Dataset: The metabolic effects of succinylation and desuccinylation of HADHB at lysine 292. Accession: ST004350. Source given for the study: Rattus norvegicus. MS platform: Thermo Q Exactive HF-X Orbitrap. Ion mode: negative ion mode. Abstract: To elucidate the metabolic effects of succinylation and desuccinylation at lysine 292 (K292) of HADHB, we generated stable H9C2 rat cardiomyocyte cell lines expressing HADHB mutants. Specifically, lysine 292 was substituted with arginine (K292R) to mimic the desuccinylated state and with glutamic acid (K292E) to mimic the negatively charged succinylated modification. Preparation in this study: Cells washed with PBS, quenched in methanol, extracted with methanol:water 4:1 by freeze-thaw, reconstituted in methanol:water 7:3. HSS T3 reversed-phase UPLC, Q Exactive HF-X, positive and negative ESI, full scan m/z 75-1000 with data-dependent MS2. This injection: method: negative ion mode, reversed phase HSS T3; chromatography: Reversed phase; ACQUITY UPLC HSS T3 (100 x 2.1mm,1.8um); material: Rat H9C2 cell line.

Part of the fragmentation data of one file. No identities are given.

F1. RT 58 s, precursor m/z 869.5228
78.9578, 13; 92.9270, 100; 94.9242, 61; 96.9211, 9; 124.0061, 17; 237.0914, 32; 295.0513, 5; 301.0219, 4

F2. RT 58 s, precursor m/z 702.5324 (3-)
150.8853, 23; 152.8827, 18; 181.9639, 14; 208.8445, 19; 210.8413, 19; 234.8696, 10; 237.0914, 100; 266.8045, 20; 268.7989, 33; 294.8225, 12; 295.0509, 26; 372.7667, 14; 374.7668, 26; 384.8175, 23; 398.7942, 11; 430.7283, 15; 432.7210, 40; 434.7124, 15; 442.7780, 19; 456.7445, 15; 460.7991, 22; 488.6807, 11; 490.6850, 32; 492.6708, 19; 514.7007, 12; 548.6417, 17; 550.6249, 15; 575.8344, 12

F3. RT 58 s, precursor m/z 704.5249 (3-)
150.8851, 20; 152.8824, 24; 181.9642, 12; 208.8433, 13; 210.8412, 17; 234.8695, 12; 237.0912, 100; 266.8050, 14; 268.7990, 32; 270.7975, 19; 292.8289, 16; 295.0505, 21; 350.7859, 12; 374.7664, 22; 384.8258, 20; 398.7928, 21; 432.7212, 28; 434.7134, 22; 442.7768, 13; 456.7540, 20; 458.7419, 14; 460.7964, 14; 490.6841, 18; 492.6703, 21; 514.7076, 16; 516.7041, 16; 574.6666, 13; 575.8391, 12

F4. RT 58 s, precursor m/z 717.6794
78.9576, 23; 92.9268, 100; 94.9241, 62; 96.9210, 9; 96.9680, 8; 124.0059, 17; 237.0913, 46; 238.0933, 4; 295.0498, 5; 322.8449, 4

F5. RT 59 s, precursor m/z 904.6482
78.9576, 16; 79.9568, 5; 92.9267, 100; 94.9240, 62; 96.9210, 10; 124.0058, 30; 237.0909, 47; 238.0941, 5; 295.0513, 4

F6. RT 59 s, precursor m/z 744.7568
78.9577, 21; 79.9560, 4; 92.9270, 100; 94.9242, 57; 96.9211, 8; 96.9683, 6; 124.0063, 36; 237.0915, 40; 295.0513, 5

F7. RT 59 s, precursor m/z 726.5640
78.9578, 18; 92.9270, 100; 94.9243, 59; 96.9211, 10; 124.0064, 22; 234.8695, 4; 237.0917, 33; 292.8299, 5; 384.8249, 5

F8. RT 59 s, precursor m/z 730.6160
78.9577, 15; 92.9270, 100; 94.9243, 62; 96.9211, 10; 124.0063, 18; 236.8644, 4; 237.0915, 35; 294.8229, 5; 295.0516, 6; 301.0219, 4; 358.8012, 5; 376.8100, 5

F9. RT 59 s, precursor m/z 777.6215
78.9577, 26; 92.9269, 100; 94.9241, 64; 96.9210, 10; 96.9681, 4; 124.0059, 25; 237.0910, 33; 295.0513, 5; 301.0107, 4

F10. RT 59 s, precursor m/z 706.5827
78.9576, 23; 92.9268, 100; 94.9240, 66; 96.9206, 11; 124.0061, 22; 152.8829, 4; 234.8695, 4; 237.0911, 24; 384.8175, 4

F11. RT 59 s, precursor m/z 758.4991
78.9578, 22; 92.9268, 100; 94.9241, 57; 96.9208, 10; 96.9681, 5; 124.0061, 22; 237.0910, 41; 238.0941, 5; 301.0107, 4; 384.8241, 10

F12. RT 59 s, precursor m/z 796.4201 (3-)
234.8695, 7; 237.0916, 100; 238.0941, 10; 268.7992, 12; 270.7973, 8; 295.0503, 14; 297.0472, 7; 328.0592, 7; 376.8083, 12; 384.8186, 23; 442.7786, 23; 444.7763, 11; 446.7774, 39; 458.7416, 7; 460.7949, 27; 462.7909, 14; 462.9687, 7; 464.7909, 22; 508.7563, 14; 516.7060, 7; 526.7626, 13; 544.7704, 9; 610.7056, 19; 626.8828, 9; 628.7133, 16; 650.6937, 26; 686.6879, 9; 706.8646, 52

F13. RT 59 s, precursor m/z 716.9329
78.9578, 61; 79.9560, 5; 92.9270, 100; 94.9242, 65; 96.9208, 11; 96.9683, 27; 124.0064, 23; 154.9264, 5; 198.9168, 9; 216.9287, 6; 237.0917, 69; 238.0941, 8; 295.0513, 4; 300.8650, 7; 301.0051, 5; 322.8484, 12; 339.0371, 4; 357.0483, 7; 384.8175, 6; 402.8161, 7; 420.8260, 5

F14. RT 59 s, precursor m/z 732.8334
78.9579, 28; 79.9560, 5; 92.9271, 100; 94.9244, 61; 96.9210, 10; 96.9684, 10; 124.0061, 16; 237.0917, 52; 238.0941, 6; 295.0528, 9; 301.0275, 6; 322.8468, 4; 376.8083, 4; 378.8028, 5; 384.8175, 4

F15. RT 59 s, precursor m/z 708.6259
78.9578, 31; 92.9269, 100; 94.9242, 62; 96.9208, 9; 96.9681, 5; 124.0063, 18; 146.0449, 5; 237.0913, 26; 301.0275, 5; 384.8180, 9; 442.7791, 5

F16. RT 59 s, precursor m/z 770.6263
78.9577, 40; 92.9268, 100; 94.9240, 60; 96.9210, 11; 96.9681, 6; 124.0062, 20; 146.0449, 5; 237.0914, 33; 295.0513, 4; 301.0275, 5; 384.8256, 7

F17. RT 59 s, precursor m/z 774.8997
78.9577, 95; 79.9560, 7; 92.9269, 100; 94.9242, 71; 96.9210, 9; 96.9681, 7; 124.0059, 27; 128.0346, 4; 146.0449, 8; 234.8695, 4; 237.0916, 39; 238.0941, 5; 295.0513, 5; 301.0275, 9; 328.0592, 4; 340.1928, 5; 424.7925, 5

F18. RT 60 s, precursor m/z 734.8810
78.9579, 47; 79.9560, 5; 92.9270, 100; 94.9243, 68; 96.9211, 11; 96.9679, 12; 124.0061, 18; 237.0914, 50; 295.0513, 8; 301.0331, 7; 344.8268, 6; 384.8175, 10; 402.7900, 4

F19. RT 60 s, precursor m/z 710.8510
78.9577, 29; 92.9269, 100; 94.9242, 68; 96.9210, 13; 96.9681, 8; 124.0060, 19; 146.0449, 5; 237.0918, 31; 295.0513, 4; 300.8369, 6; 301.0107, 7; 318.8490, 5; 376.8083, 6; 384.8262, 13

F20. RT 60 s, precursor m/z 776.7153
78.9576, 57; 92.9267, 100; 94.9240, 60; 96.9210, 11; 96.9691, 11; 124.0061, 20; 146.0449, 7; 237.0916, 29; 238.0941, 6; 301.0275, 9; 384.8256, 6

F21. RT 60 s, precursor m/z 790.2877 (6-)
376.8083, 48; 378.8028, 24; 384.8175, 29; 424.7925, 37; 432.7216, 25; 434.7677, 44; 436.7599, 51; 442.7892, 26; 460.7948, 59; 494.7246, 32; 508.7525, 70; 526.7610, 44; 540.7254, 26; 542.7287, 35; 544.7775, 100; 566.7198, 48; 588.7219, 98; 600.6895, 34; 602.7335, 25; 626.6806, 42; 644.6782, 79; 658.6398, 30; 660.6769, 63; 662.6868, 47; 682.6682, 27; 682.8406, 24; 690.6847, 26; 718.6510, 33

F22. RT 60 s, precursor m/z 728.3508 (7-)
376.8083, 27; 384.8256, 22; 424.7925, 32; 442.7772, 49; 456.7440, 29; 458.7416, 38; 460.7991, 59; 462.7869, 34; 486.7655, 37; 500.7446, 25; 504.7745, 29; 508.7538, 91; 516.7040, 50; 518.7547, 22; 526.7631, 100; 540.7253, 31; 544.7800, 93; 574.6669, 28; 575.8444, 54; 576.6984, 26; 593.8419, 32; 598.6873, 33; 618.6907, 34; 619.7820, 56; 620.8772, 22; 637.7903, 59; 650.6918, 26; 673.8882, 34

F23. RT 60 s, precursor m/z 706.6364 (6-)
295.0513, 25; 301.0107, 25; 376.8083, 31; 384.8256, 43; 398.7933, 29; 424.7925, 30; 442.7778, 62; 446.7769, 35; 456.7440, 28; 458.7490, 61; 460.7958, 100; 462.7869, 44; 464.7917, 41; 486.7635, 82; 500.7470, 50; 502.7354, 26; 504.7772, 68; 516.7060, 65; 540.7389, 37; 542.7422, 37; 558.6954, 35; 560.7516, 56; 574.6635, 54; 575.8370, 40; 576.7124, 54; 593.8419, 27; 598.6873, 42; 634.6686, 56

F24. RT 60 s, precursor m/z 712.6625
78.9576, 53; 92.9268, 100; 94.9240, 63; 96.9210, 11; 96.9691, 6; 124.0061, 12; 237.0913, 17; 301.0219, 8; 322.8468, 6; 358.8003, 5; 376.8083, 4; 384.8256, 8; 424.8019, 4

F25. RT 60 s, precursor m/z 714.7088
78.9576, 53; 92.9267, 100; 94.9241, 61; 96.9210, 12; 96.9681, 9; 124.0061, 9; 237.0908, 16; 300.9995, 5; 301.0387, 6; 384.8256, 12

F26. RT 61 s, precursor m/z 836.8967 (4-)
237.0916, 100; 295.0513, 21; 301.0275, 40; 424.7925, 43; 432.7216, 25; 442.7992, 30; 460.7948, 20; 486.7771, 19; 508.7544, 36; 516.7060, 26; 518.7547, 28; 526.7610, 34; 544.7704, 35; 574.6669, 20; 575.8370, 17; 588.7176, 33; 591.8120, 18; 610.7068, 30; 624.6980, 42; 628.7065, 23; 650.6918, 22; 666.8633, 58; 682.6682, 23; 684.8756, 33; 690.6636, 89; 708.6838, 49; 728.6188, 18; 746.6178, 23

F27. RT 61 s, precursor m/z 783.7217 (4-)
221.0652, 29; 237.0910, 94; 301.0275, 30; 383.1213, 21; 384.8175, 22; 442.7791, 35; 456.7545, 26; 458.7521, 22; 460.7940, 73; 462.7869, 27; 502.7354, 20; 508.7544, 46; 514.7070, 28; 516.7060, 26; 518.7547, 25; 520.7391, 22; 526.7610, 57; 544.7744, 96; 574.6669, 26; 575.8374, 100; 578.7108, 44; 586.1955, 46; 593.8419, 30; 633.7973, 21; 650.6918, 30; 676.6573, 34; 709.7584, 24; 712.6497, 24

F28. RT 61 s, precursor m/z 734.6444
78.9577, 34; 92.9267, 100; 94.9241, 71; 96.9210, 14; 96.9681, 11; 124.0061, 10; 237.0906, 22; 300.9995, 5; 301.0331, 5; 384.8256, 7

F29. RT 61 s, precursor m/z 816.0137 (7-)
442.7791, 17; 444.7763, 16; 456.7440, 14; 460.7948, 38; 462.7869, 15; 486.7655, 13; 526.7481, 35; 544.7568, 21; 548.6403, 21; 548.7178, 57; 566.7358, 68; 576.7133, 14; 584.7507, 44; 588.7176, 12; 602.7495, 16; 606.5963, 19; 624.7148, 28; 628.6896, 45; 646.7010, 24; 650.6945, 100; 664.7059, 17; 668.6977, 15; 708.6433, 44; 726.6592, 31; 744.6724, 35; 1452.7057, 15; 3980.8425, 14; 5175.8018, 15

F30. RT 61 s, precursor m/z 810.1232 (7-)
442.7791, 49; 460.7948, 58; 508.7544, 43; 526.7610, 50; 540.7389, 63; 542.7287, 57; 544.7704, 68; 566.7054, 32; 584.7203, 30; 598.6873, 85; 600.6895, 84; 602.7335, 39; 610.6906, 52; 628.7065, 100; 640.6354, 38; 644.6755, 35; 656.6483, 47; 658.6398, 65; 662.6868, 50; 666.6603, 47; 702.6667, 60; 714.6144, 48; 716.6078, 83; 720.6614, 33; 774.6265, 52; 792.6166, 35; 3122.3777, 31; 4141.9604, 33

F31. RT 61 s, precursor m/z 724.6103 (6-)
301.0107, 28; 384.8256, 44; 398.7933, 19; 424.7925, 20; 432.7216, 27; 436.7599, 24; 442.7781, 78; 444.7763, 23; 456.7440, 47; 458.7521, 30; 460.7980, 100; 462.7869, 26; 490.6859, 30; 500.7326, 44; 502.7354, 27; 514.7070, 51; 516.7060, 26; 518.7520, 61; 520.7518, 46; 572.6609, 37; 575.8384, 75; 576.6984, 35; 578.6958, 36; 593.8419, 36; 594.6817, 22; 630.6232, 21; 651.7980, 21; 652.6384, 22

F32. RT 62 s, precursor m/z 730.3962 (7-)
376.8083, 21; 384.8256, 17; 434.7677, 17; 442.7791, 31; 458.7416, 22; 460.8057, 47; 462.7869, 17; 482.7667, 19; 486.7665, 36; 500.7326, 33; 502.7354, 19; 504.7745, 20; 508.7544, 27; 516.7060, 17; 518.6913, 17; 520.7518, 19; 526.7610, 31; 540.7266, 49; 542.7287, 25; 544.7704, 33; 560.6997, 15; 574.6669, 16; 598.6873, 34; 600.6878, 43; 604.6935, 100; 622.6915, 21; 634.6547, 17; 636.6676, 32

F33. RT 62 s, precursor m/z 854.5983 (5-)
301.0107, 29; 432.7216, 16; 460.7948, 34; 486.7655, 22; 490.6859, 25; 504.7867, 18; 520.7518, 17; 548.6403, 19; 548.7230, 16; 562.7148, 18; 624.7148, 15; 628.7065, 18; 650.6935, 100; 664.6875, 15; 666.6603, 30; 668.6791, 24; 684.6640, 38; 702.6467, 18; 708.6635, 48; 726.6592, 41; 728.8511, 36; 744.6701, 65; 746.6835, 24; 823.6600, 15; 854.6020, 43; 872.6097, 36; 939.3275, 16; 1501.4512, 20

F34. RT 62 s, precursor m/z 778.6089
78.9575, 36; 92.9267, 100; 94.9240, 58; 96.9210, 9; 96.9691, 7; 115.1199, 5; 124.0061, 7; 134.0457, 4; 154.9285, 7; 211.8507, 5; 237.0916, 7; 251.0598, 5; 301.0163, 15; 549.2892, 4

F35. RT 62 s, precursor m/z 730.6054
78.9578, 41; 92.9270, 100; 94.9244, 69; 96.9210, 10; 134.0457, 4; 237.0916, 12; 301.0107, 11; 342.2294, 4; 384.8175, 11

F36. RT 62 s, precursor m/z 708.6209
78.9576, 35; 92.9269, 100; 94.9242, 71; 96.9210, 13; 96.9681, 5; 103.8943, 4; 237.0916, 8; 300.8426, 5; 301.0219, 9; 384.8256, 9; 442.7791, 8

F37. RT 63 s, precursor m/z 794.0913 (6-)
384.8175, 17; 442.7791, 37; 460.7948, 38; 504.7867, 17; 508.7544, 53; 526.7481, 42; 544.7739, 85; 560.6000, 18; 566.7198, 29; 568.7093, 22; 584.7203, 26; 610.7068, 37; 624.6980, 39; 626.6806, 18; 628.7065, 44; 644.6755, 20; 650.6896, 100; 660.6951, 49; 662.6868, 40; 666.6419, 18; 668.6605, 38; 682.6490, 20; 684.6640, 30; 686.6846, 74; 704.6705, 25; 720.6406, 24; 840.9029, 21; 1820.2639, 18

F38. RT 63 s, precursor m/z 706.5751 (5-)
266.8044, 25; 270.7973, 22; 300.9995, 27; 301.0331, 34; 384.8175, 31; 398.7933, 30; 424.7925, 36; 434.7191, 22; 434.7775, 26; 442.7774, 82; 456.7545, 36; 458.7481, 76; 460.7993, 84; 462.7869, 23; 486.7655, 31; 492.6873, 47; 500.7326, 44; 504.7745, 23; 514.7070, 33; 516.7040, 100; 518.7420, 55; 542.7422, 31; 558.6954, 31; 560.7568, 38; 574.6686, 89; 576.7253, 79; 598.6873, 29; 634.6547, 57

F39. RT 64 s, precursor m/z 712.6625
78.9578, 39; 92.9269, 100; 94.9241, 59; 96.9210, 13; 96.9681, 9; 138.1338, 4; 237.0916, 9; 300.8426, 7; 301.0051, 10; 384.8256, 6; 424.8019, 5; 508.7544, 6

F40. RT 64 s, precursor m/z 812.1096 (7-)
424.8019, 40; 460.7948, 64; 526.7610, 59; 540.7389, 73; 542.7287, 54; 544.7704, 64; 578.5613, 31; 598.6873, 35; 600.6895, 100; 610.6906, 40; 628.7065, 56; 658.6398, 82; 660.6769, 29; 666.6603, 48; 702.6667, 28; 704.6505, 37; 718.6097, 64; 1638.1683, 29; 5031.3931, 34

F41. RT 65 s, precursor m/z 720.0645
56.9048, 4; 78.9577, 63; 87.8623, 5; 92.9268, 100; 94.9241, 73; 96.9210, 13; 96.9681, 15; 134.0457, 8; 150.8855, 6; 210.9993, 6; 216.9288, 6; 237.0916, 7; 300.9939, 6; 301.0275, 10; 312.9485, 8; 346.0537, 6; 347.6765, 5; 448.0061, 9; 612.2001, 6

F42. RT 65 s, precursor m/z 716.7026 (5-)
278.8566, 7; 301.0107, 13; 372.7658, 9; 374.7672, 7; 384.8175, 7; 430.7281, 14; 432.7216, 9; 442.7791, 9; 460.7948, 18; 482.7781, 8; 486.7655, 16; 490.6859, 11; 504.7867, 6; 508.7544, 17; 526.7610, 12; 540.7389, 15; 542.7287, 10; 544.7704, 17; 564.9138, 9; 582.9182, 7; 588.7173, 100; 590.7161, 8; 598.6873, 9; 600.6895, 15; 606.7246, 19; 624.7316, 15; 640.6354, 7; 644.6755, 11

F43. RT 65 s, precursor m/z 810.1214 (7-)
444.7763, 29; 526.7610, 76; 540.7254, 50; 542.7287, 28; 544.7704, 43; 558.6954, 34; 598.6873, 100; 600.6895, 69; 610.7068, 40; 626.6806, 30; 628.7065, 56; 644.6755, 31; 656.6483, 36; 658.6580, 41; 662.6868, 37; 664.7059, 30; 666.6603, 33; 702.6467, 46; 714.5939, 42; 716.5873, 76; 774.6265, 80; 1254.2532, 29; 1301.3666, 28; 1358.6273, 33; 1446.7207, 28; 5440.1465, 34

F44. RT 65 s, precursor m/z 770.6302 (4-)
237.0916, 35; 258.2707, 18; 301.0275, 54; 384.8175, 36; 442.7791, 32; 444.7763, 18; 446.7769, 20; 460.7948, 38; 508.7544, 55; 526.7584, 74; 542.7287, 42; 544.7765, 100; 560.6997, 18; 564.6976, 28; 566.7054, 66; 568.7093, 21; 584.7203, 37; 600.6895, 27; 602.7335, 27; 624.6645, 23; 629.7740, 18; 642.6769, 41; 644.6755, 40; 653.8752, 35; 660.7032, 92; 662.6868, 54; 752.6327, 36; 1509.1630, 19

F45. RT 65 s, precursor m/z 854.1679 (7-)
486.7655, 14; 500.7326, 18; 544.7704, 23; 628.7065, 15; 650.6923, 100; 666.6603, 34; 668.6977, 26; 684.6640, 26; 708.6636, 39; 726.6592, 23; 728.8511, 21; 744.6724, 49; 746.6616, 18; 872.6097, 39; 2029.5812, 19; 3491.1411, 19; 4737.6489, 22; 5275.1445, 21

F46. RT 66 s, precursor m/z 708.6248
78.9578, 52; 92.9269, 100; 94.9242, 59; 96.9210, 12; 96.9681, 13; 237.0916, 5; 300.9939, 6; 301.0331, 8; 384.8256, 9; 442.7791, 6; 460.7948, 4

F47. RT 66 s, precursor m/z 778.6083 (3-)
237.0876, 27; 301.0219, 59; 312.9485, 27; 322.8468, 23; 328.0464, 23; 384.8175, 39; 432.7216, 26; 436.7599, 23; 442.7791, 30; 446.7769, 24; 448.0061, 53; 456.7440, 23; 486.7655, 54; 504.7745, 32; 508.7579, 100; 526.7610, 77; 540.0511, 40; 544.7704, 51; 548.7230, 67; 566.7198, 63; 584.7203, 23; 588.7176, 73; 606.7247, 32; 624.7148, 61; 650.6740, 68; 662.6868, 26; 668.6791, 45; 706.6426, 28

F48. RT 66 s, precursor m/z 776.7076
78.9577, 89; 92.9269, 100; 94.9242, 65; 96.9210, 11; 96.9681, 16; 111.0176, 5; 159.2051, 4; 226.9199, 5; 237.0916, 13; 298.3209, 5; 300.9995, 9; 301.0387, 11; 307.7601, 5; 445.0382, 5

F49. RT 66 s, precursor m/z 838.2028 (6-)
381.0926, 5; 448.0061, 13; 486.7655, 6; 526.7610, 6; 544.7704, 12; 548.7260, 20; 566.7361, 21; 584.7507, 9; 588.7158, 43; 598.0117, 5; 606.7246, 8; 624.7316, 10; 628.7065, 7; 650.6745, 100; 668.6801, 62; 684.6640, 5; 686.6909, 38; 690.6847, 11; 704.6906, 14; 708.6640, 23; 726.6592, 7; 730.6288, 8; 744.6724, 11; 748.6586, 9; 766.6118, 8; 884.4904, 5; 2656.5732, 6; 3076.4404, 5

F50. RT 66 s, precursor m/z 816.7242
78.9577, 60; 92.9267, 100; 94.9242, 60; 96.9210, 9; 96.9681, 14; 101.9551, 5; 124.0061, 6; 217.8613, 5; 237.0916, 14; 242.7725, 5; 301.0219, 16

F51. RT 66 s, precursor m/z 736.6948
78.9577, 84; 92.9268, 100; 94.9241, 64; 96.9210, 17; 96.9680, 22; 124.0061, 5; 237.0916, 16; 300.9939, 5; 301.0331, 11; 384.8256, 9; 553.9483, 5
